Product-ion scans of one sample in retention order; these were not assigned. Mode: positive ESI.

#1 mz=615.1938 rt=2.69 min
over 10%: 338.1113 / 337.1080 / 301.0739 | up to 10%: 339.1150

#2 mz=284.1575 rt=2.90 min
over 10%: 284.1595 / 282.1020 / 266.1454 / 265.1438 / 215.0256 / 162.0555 / 105.0352 | up to 10%: 282.1410 / 259.0900 / 241.0815 / 197.0137 / 179.0043 / 167.0738 / 149.0621 / 125.0623 / 123.0814 / 109.0643 / 95.0494

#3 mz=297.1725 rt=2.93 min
over 10%: 297.1718 / 279.1714 / 215.0262 / 149.0256 | up to 10%: 295.1580 / 295.1257 / 261.1637 / 225.0922 / 203.0651 / 189.0524 / 179.1187 / 149.0598 / 137.1060 / 109.0676 / 105.0712 / 105.0345 / 97.0673 / 93.0714

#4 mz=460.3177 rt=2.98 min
over 10%: 458.1921 / 305.0948 / 287.0856 / 249.0673 / 247.0889 / 231.0572 / 229.0770 / 213.0459 / 133.0875 | up to 10%: 440.1830 / 415.2621 / 306.0942 / 271.1176 / 250.0737 / 239.1308 / 232.0603 / 177.1139 / 89.0595

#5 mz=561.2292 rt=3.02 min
over 10%: 388.1393 / 387.1383 / 337.1097 / 249.0690 / 231.0573 / 213.0457 | up to 10%: 527.1614 / 405.1485 / 389.1424 / 338.1135 / 311.1505 / 305.0958 / 277.0705 / 267.0801 / 250.0712 / 232.0629 / 217.0900 / 167.0717

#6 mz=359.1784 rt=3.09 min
over 10%: 235.0878 / 233.0725 / 217.0787 / 215.0628 / 199.0666 / 181.0572 / 163.0778 / 161.0611 / 105.0348 | up to 10%: 234.0755 / 218.0796 / 203.0626 / 189.0920 / 151.0796 / 138.0681 / 137.0618 / 106.0383 / 95.0504

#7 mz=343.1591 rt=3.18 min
over 10%: 341.1991 / 181.0523 / 164.0803 / 163.0783 / 106.0397 / 105.0353 | up to 10%: 229.0674 / 229.0447 / 215.0267 / 211.0711 / 197.0148 / 165.0887 / 161.0973 / 151.1154 / 137.0605 / 135.0846 / 125.0608 / 109.0659

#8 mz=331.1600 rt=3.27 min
over 10%: 227.1100 / 195.0832 / 151.0780 / 150.0662 / 149.0623 / 137.0616 / 105.0351 | up to 10%: 285.1172 / 255.1046 / 253.1273 / 253.0895 / 225.0943 / 221.1000 / 211.0787 / 210.0719 / 189.0949 / 167.0871 / 163.0786

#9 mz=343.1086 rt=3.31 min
over 10%: 181.0531 / 163.0785 / 105.0352 | up to 10%: 341.1976 / 245.0735 / 225.1131 / 185.1226 / 182.0554 / 171.0701 / 164.0814 / 155.0729 / 153.0579 / 140.0491 / 137.0610 / 125.0978 / 125.0626 / 106.0380 / 99.0484

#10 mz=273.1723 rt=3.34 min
over 10%: 273.1734 / 151.0737 / 105.0346 | up to 10%: 247.0941 / 245.0750 / 229.0817 / 215.0268 / 197.0158 / 189.0432 / 185.0538 / 181.0427 / 149.0984 / 142.0677 / 135.0816 / 133.1029 / 123.0852 / 109.1036 / 79.0537

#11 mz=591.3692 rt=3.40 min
over 10%: 351.1845 / 349.1722 / 346.1262 / 301.1387 / 275.0945 / 267.1609 / 177.1152 / 133.0885 / 89.0613 | up to 10%: 365.1416 / 337.1122 / 329.1315 / 285.1060 / 247.0894 / 221.1431 / 131.0744 / 90.0665 / 87.0471

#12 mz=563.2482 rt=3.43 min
over 10%: 320.1168 / 319.1130 / 301.1018 / 263.0858 / 245.0746 | up to 10%: 563.2472 / 337.1153 / 321.1165 / 317.0744 / 302.1062 / 281.0966 / 267.1626 / 264.0883 / 261.0480 / 247.0991 / 227.0627

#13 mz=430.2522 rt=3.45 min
over 10%: 430.2466 / 319.1130 / 301.1371 / 263.0865 / 245.0748 / 217.1298 / 216.1278 / 159.0688 / 123.1192 / 115.0409 / 102.0925 | up to 10%: 301.1029 / 299.1278 / 283.1242 / 267.1657 / 247.0940 / 229.0817 / 167.0741

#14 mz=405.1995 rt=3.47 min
over 10%: 167.0735 / 163.0797 | up to 10%: 405.1945 / 263.1068 / 219.1091 / 193.0898 / 181.0856 / 179.0740 / 168.0774 / 165.0956 / 161.0640 / 151.0780 / 149.0629 / 137.0611 / 133.0667 / 131.0501 / 107.0510 / 105.0344

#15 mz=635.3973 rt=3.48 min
over 10%: 365.1414 / 353.2024 / 351.1854 / 337.1131 / 323.1502 / 321.1386 / 307.1595 / 291.1242 / 177.1154 / 133.0882 / 89.0609 | up to 10%: 393.1995 / 349.1700 / 322.1404 / 321.1709 / 319.1576 / 319.1219 / 87.0470

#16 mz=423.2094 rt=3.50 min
over 10%: 423.2104 / 383.1719 / 263.0844 / 251.0950 / 233.0809 / 205.0900 / 193.0892 / 174.0666 / 173.0632 / 168.0765 / 167.0737 | up to 10%: 245.0769 / 235.1368 / 217.0907 / 206.0948 / 180.9925 / 161.0624 / 145.0679

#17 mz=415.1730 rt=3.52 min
over 10%: 264.0895 / 263.0860 / 245.0751 / 227.0644 | up to 10%: 415.1735 / 315.0934 / 281.0972 / 246.0769 / 228.0669 / 217.0902 / 209.0536 / 205.0910 / 190.0663 / 189.0470 / 173.0623 / 167.0746

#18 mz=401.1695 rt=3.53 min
over 10%: 383.1718 / 229.0970 / 212.1022 / 211.0985 | up to 10%: 399.2045 / 384.1753 / 381.1836 / 355.1758 / 337.1674 / 315.0921 / 272.1553 / 249.0970 / 247.1071 / 245.0739 / 231.0889 / 230.0982 / 217.0913 / 167.0748

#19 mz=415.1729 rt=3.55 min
over 10%: 263.0858 / 245.0749 / 227.0641 | up to 10%: 415.1735 / 281.0977 / 265.0876 / 264.0899 / 246.0786 / 228.0674 / 217.0899 / 209.0524 / 205.0916 / 189.0465 / 173.0631

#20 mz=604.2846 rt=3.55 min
over 10%: 416.1766 / 415.1730 / 263.0861 / 245.0751 | up to 10%: 433.1829 / 417.1775 / 281.0971 / 264.0894 / 246.0782 / 227.0641

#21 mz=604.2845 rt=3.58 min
over 10%: 416.1750 / 415.1734 / 365.1458 / 307.1599 / 265.1469 / 263.0865 / 245.0739 / 181.0547 | up to 10%: 433.1832 / 417.1718 / 337.1148 / 291.1260 / 281.0956 / 264.0896 / 255.0935 / 246.0794 / 227.0634 / 185.0851

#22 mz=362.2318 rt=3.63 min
over 10%: 345.1906 / 233.0960 / 167.0746 / 164.0839 / 163.0794 / 133.0895 / 107.0527 / 105.0355 | up to 10%: 268.1066 / 181.0522 / 153.0959 / 149.0970 / 149.0616 / 149.0258 / 133.0716 / 125.0971 / 106.0379 / 89.0608

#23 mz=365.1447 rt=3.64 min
over 10%: 365.1438 / 363.1975 / 349.2032 / 347.1924 / 345.1874 / 251.1313 / 233.0977 / 168.0774 / 167.0746 / 156.1433 / 135.0837 / 121.0709 / 105.0356 | up to 10%: 257.1137 / 243.1015 / 161.1009 / 149.0598 / 125.0990

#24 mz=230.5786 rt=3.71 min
over 10%: 215.0291 / 197.0182 / 179.0071 / 160.9955 / 149.0641 / 106.0399 / 105.0366 / 95.0517 | up to 10%: 216.0329 / 198.0202 / 181.0431 / 163.0332 / 150.0672 / 145.0211 / 119.0049 / 77.0407

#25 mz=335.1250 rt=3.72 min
over 10%: 285.0731 / 267.0623 / 230.0771 / 215.0292 / 207.0601 / 197.0179 / 181.0437 / 179.0070 / 163.0328 / 149.0641 / 105.0364 | up to 10%: 286.0768 / 249.0509 / 225.0712 / 216.0327 / 160.9959 / 145.0214 / 106.0398

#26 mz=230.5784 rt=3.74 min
over 10%: 215.0291 / 197.0178 / 179.0069 / 160.9955 / 149.0639 / 105.0366 / 95.0515 | up to 10%: 216.0327 / 198.0212 / 181.0449 / 163.0320 / 150.0674 / 145.0204 / 119.0052 / 117.0035 / 106.0403 / 100.9933 / 77.0412

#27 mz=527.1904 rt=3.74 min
over 10%: 185.0860 / 182.0581 / 181.0547 | up to 10%: 343.1118 / 325.1005 / 199.0656 / 186.0899 / 155.0748 / 154.0656 / 153.0592 / 149.0642 / 140.0506

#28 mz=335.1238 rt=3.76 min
over 10%: 285.0721 / 267.0615 / 230.0763 / 215.0286 / 207.0600 / 197.0179 / 181.0432 / 179.0068 / 163.0323 / 160.9962 / 149.0638 / 105.0362 | up to 10%: 286.0757 / 249.0507 / 225.0701 / 216.0332 / 145.0215 / 106.0394

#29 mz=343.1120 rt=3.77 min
over 10%: 283.0335 / 163.0799 / 149.0643 / 105.0364 | up to 10%: 285.0721 / 267.0620 / 265.0180 / 239.0042 / 230.0765 / 215.0305 / 181.0493 / 179.0067 / 164.0833 / 140.0530 / 131.0531 / 125.1005 / 106.0401 / 95.0526

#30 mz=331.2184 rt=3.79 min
over 10%: 331.2180 / 329.2032 / 149.0633 / 105.0360 | up to 10%: 285.0722 / 267.0613 / 230.0770 / 229.0857 / 225.0728 / 215.0290 / 207.0588 / 197.0182 / 181.0428 / 179.0044 / 163.0310 / 150.0673 / 106.0406 / 95.0518

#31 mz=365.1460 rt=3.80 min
over 10%: 363.1890 / 349.2078 / 347.1936 / 309.1763 / 293.1440 / 285.0749 / 267.0609 / 251.1328 / 249.1550 / 233.0841 / 215.0284 / 197.0162 / 195.1073 / 181.0441 / 149.0639 / 135.0818 / 105.0360 | up to 10%: 363.1476

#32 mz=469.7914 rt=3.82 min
over 10%: 468.2769 / 467.2735 / 447.2524 / 277.1059 / 263.1334 / 261.1174 / 251.0872 / 240.1155 / 233.0800 / 218.1051 / 177.1171 / 144.0818 / 133.0892 / 131.0880 / 124.0845 / 102.0697 / 89.0620 / 87.0465

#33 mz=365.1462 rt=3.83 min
over 10%: 365.1483 / 349.2076 / 309.1721 / 293.1436 / 291.1629 / 285.0724 / 267.0615 / 251.1317 / 233.1213 / 216.0307 / 215.0283 / 197.0168 / 179.0074 / 160.9955 / 149.0646 / 123.0844 / 105.0363 | up to 10%: 350.2036

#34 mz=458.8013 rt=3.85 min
over 10%: 285.0725 / 267.0626 / 249.1520 / 234.0863 / 233.0842 / 215.0276 / 149.0637 / 133.0892 / 89.0612 | up to 10%: 457.2375 / 311.0928 / 251.1292 / 197.0190 / 179.0074 / 177.1164 / 124.0861 / 105.0344 / 102.0696

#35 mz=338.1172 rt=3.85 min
over 10%: 336.1950 / 295.0531 / 285.0715 / 267.0622 / 215.0289 / 197.0173 / 179.0056 / 160.9954 / 149.0648 / 105.0356 | up to 10%: 338.1161 / 335.1926 / 230.0750 / 221.0870 / 216.0322 / 198.0168 / 163.0305 / 137.0597

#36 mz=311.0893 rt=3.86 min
over 10%: 311.0893 / 245.1099 / 156.0811 / 156.0157 / 154.0653 / 108.0471 / 92.0517 | up to 10%: 230.0860 / 218.0287 / 173.0630 / 157.0838 / 157.0187 / 155.0728 / 141.0570 / 127.0535 / 125.0614 / 110.0626 / 109.0498

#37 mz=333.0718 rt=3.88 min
over 10%: 215.0289 / 149.0637 / 105.0361 | up to 10%: 333.0708 / 331.2164 / 285.0742 / 267.0631 / 197.0173 / 179.0067 / 150.0677 / 106.0390

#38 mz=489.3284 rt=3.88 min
over 10%: 469.2617 / 303.1483 / 281.1798 / 281.1464 / 277.1463 / 277.1076 / 251.0880 / 240.1160 / 233.0854 / 177.1158 / 149.0647 / 144.0810 / 139.0777 / 133.0896 / 124.0845 / 121.0678 / 102.0700 / 89.0617

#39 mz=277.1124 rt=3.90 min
over 10%: 277.1128 / 225.0981 / 211.0801 | up to 10%: 237.0970 / 215.0327 / 197.0183 / 191.0658 / 179.0043 / 149.0969 / 145.1042 / 135.0825 / 131.0517 / 129.0724 / 125.0612 / 107.0862 / 107.0517 / 105.0712 / 105.0359

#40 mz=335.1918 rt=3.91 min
over 10%: 335.1919 / 285.0720 / 230.0760 / 215.0296 / 197.0177 / 179.0068 / 150.0670 / 149.0639 / 105.0367 | up to 10%: 333.1747 / 267.0596 / 198.0237 / 181.0500 / 167.0760 / 163.0324 / 160.9952 / 151.0695 / 106.0404

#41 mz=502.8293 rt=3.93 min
over 10%: 501.2789 / 313.0699 / 295.0577 / 293.1458 / 291.1303 / 285.0730 / 277.1126 / 267.0621 / 233.0855 / 221.1441 / 215.0275 / 177.1177 / 149.0632 / 134.0928 / 133.0893 / 131.0749 / 102.0704 / 89.0627

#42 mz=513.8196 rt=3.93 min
over 10%: 307.1615 / 305.1443 / 303.1249 / 277.1107 / 233.0846 / 211.1754 / 197.0176 / 177.1166 / 166.0944 / 155.1036 / 144.0808 / 133.0901 / 124.0839 / 102.0690 / 89.0622 / 80.0568 | up to 10%: 215.0284 / 103.0417

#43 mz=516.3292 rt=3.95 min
over 10%: 513.7919 / 513.2893 / 305.1453 / 177.1178 / 133.0893 / 124.0849 / 102.0710 / 89.0621 / 80.0573 / 73.0307 | up to 10%: 307.1566 / 306.1518 / 277.1119 / 251.0844 / 233.0867 / 215.0270 / 135.1217 / 103.0424

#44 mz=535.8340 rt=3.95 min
over 10%: 325.1365 / 221.1463 / 177.1171 / 166.0950 / 144.0815 / 133.0897 / 89.0619 | up to 10%: 533.3007 / 265.1705 / 233.0805 / 218.1055 / 178.1211 / 155.1031 / 146.0984 / 134.0935 / 124.0821 / 102.0715 / 87.0463

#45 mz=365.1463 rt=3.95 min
over 10%: 365.1500 / 363.2237 / 363.1892 / 349.2097 / 347.1926 / 285.0743 / 277.1004 / 251.0885 / 218.1073 / 215.0280 / 207.0568 / 197.0177 / 196.0923 / 174.0781 / 161.0697 / 149.0638 / 139.0551 / 105.0362

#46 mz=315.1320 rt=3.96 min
over 10%: 149.0642 / 107.0520 / 105.0363 | up to 10%: 187.1168 / 150.0673 / 147.0847 / 145.0685 / 133.0692 / 106.0407

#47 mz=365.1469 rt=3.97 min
over 10%: 365.1482 / 363.2265 / 363.1921 / 349.2069 / 347.1931 / 285.0739 / 277.1036 / 267.0604 / 251.1329 / 251.0876 / 215.0308 / 197.0185 / 167.0786 / 163.0809 / 153.0953 / 151.0773 / 149.0646 / 105.0351

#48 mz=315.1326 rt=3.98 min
over 10%: 149.0640 / 107.0518 / 105.0364 | up to 10%: 150.0678 / 133.0697 / 106.0402

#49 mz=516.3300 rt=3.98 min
over 10%: 513.2863 / 307.1580 / 305.1454 / 277.1026 / 259.0971 / 233.0874 / 177.1181 / 133.0915 / 102.0700 / 89.0625 | up to 10%: 347.1585 / 309.1775 / 308.1660 / 307.1987 / 306.1420 / 149.0644 / 125.1008 / 80.0566

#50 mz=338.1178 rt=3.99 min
over 10%: 338.1160 / 336.2333 / 336.1968 / 335.1956 / 286.0744 / 285.0738 / 275.0653 / 267.0618 / 259.0952 / 215.0296 / 197.0135 / 179.0066 / 163.0324 / 148.0887 / 135.0506 / 133.1055 / 105.0361 / 95.0516

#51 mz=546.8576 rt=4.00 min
over 10%: 338.1172 / 337.1153 / 233.0854 / 133.0897 / 89.0623 | up to 10%: 545.3046 / 339.1245 / 335.1943 / 234.0889 / 221.1465 / 177.1170 / 155.1046 / 144.0815 / 124.0847 / 102.0711 / 87.0469

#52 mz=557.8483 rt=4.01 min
over 10%: 555.2082 / 349.2062 / 277.1058 / 259.0930 / 177.1175 / 166.0958 / 144.0819 / 133.0897 / 124.0839 / 102.0697 / 89.0621 | up to 10%: 349.1746 / 347.1913 / 233.0869 / 221.1470 / 155.1076 / 146.0995 / 87.0472

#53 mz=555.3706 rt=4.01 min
over 10%: 553.3447 / 553.3086 / 325.1211 / 277.1054 / 259.0950 / 199.1338 / 177.1175 / 166.0952 / 155.1060 / 151.0440 / 149.0658 / 144.0815 / 133.0904 / 102.0699 / 89.0625 / 87.0461 | up to 10%: 261.1113 / 233.0826

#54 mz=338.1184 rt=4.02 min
over 10%: 338.1180 / 336.1982 / 285.0761 / 267.0631 / 261.1098 / 247.0968 / 215.0297 / 197.0172 / 181.0930 / 179.0072 / 163.0809 / 161.1009 / 151.0802 / 149.0647 / 135.0825 / 123.0857 / 109.0670 / 105.0361

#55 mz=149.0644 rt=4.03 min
over 10%: 149.0646 / 106.0403 / 105.0384 / 95.0520 / 77.0415 | up to 10%: 103.0577 / 78.0447

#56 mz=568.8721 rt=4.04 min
over 10%: 567.3212 / 184.0796 / 177.1168 / 155.1049 / 144.0818 / 133.0901 / 124.0856 / 102.0700 / 89.0620 / 87.0464 | up to 10%: 361.1768 / 337.1152 / 287.0706 / 261.1093 / 221.1457 / 166.0947 / 146.0986 / 134.0949

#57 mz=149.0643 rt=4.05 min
over 10%: 149.0639 / 106.0421 / 105.0380 / 95.0519 / 77.0411 | up to 10%: 96.0550 / 78.0435

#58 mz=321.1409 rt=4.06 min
over 10%: 321.1408 | up to 10%: 319.1610 / 319.1254 / 305.1797 / 285.0715 / 259.0964 / 215.0301 / 165.1006 / 163.0354 / 149.0636 / 147.1206 / 133.1046 / 123.0849 / 109.0696 / 105.0360 / 95.0890 / 93.0716 / 81.0736

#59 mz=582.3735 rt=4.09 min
over 10%: 580.3397 / 579.3684 / 579.3348 / 558.0317 / 369.1310 / 357.1445 / 337.1166 / 267.1659 / 265.1516 / 263.0854 / 209.0834 / 177.1188 / 155.1057 / 133.0907 / 124.0841 / 102.0718 / 89.0627 / 87.0466

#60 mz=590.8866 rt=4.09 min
over 10%: 589.3289 / 381.1938 / 373.1348 / 365.1457 / 349.2074 / 337.1178 / 323.1893 / 221.1449 / 177.1181 / 155.1066 / 146.0983 / 144.0810 / 134.0943 / 133.0900 / 124.0844 / 102.0704 / 89.0624 | up to 10%: 385.2036

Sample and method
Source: Homo sapiens
Mass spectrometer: maXis
Preparation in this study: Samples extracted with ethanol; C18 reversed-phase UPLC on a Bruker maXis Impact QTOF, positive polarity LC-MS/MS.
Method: C18 RP-UPLC maXis Impact positive mode
Material: oral cavity swab
Clinical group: healthy late preterm infant
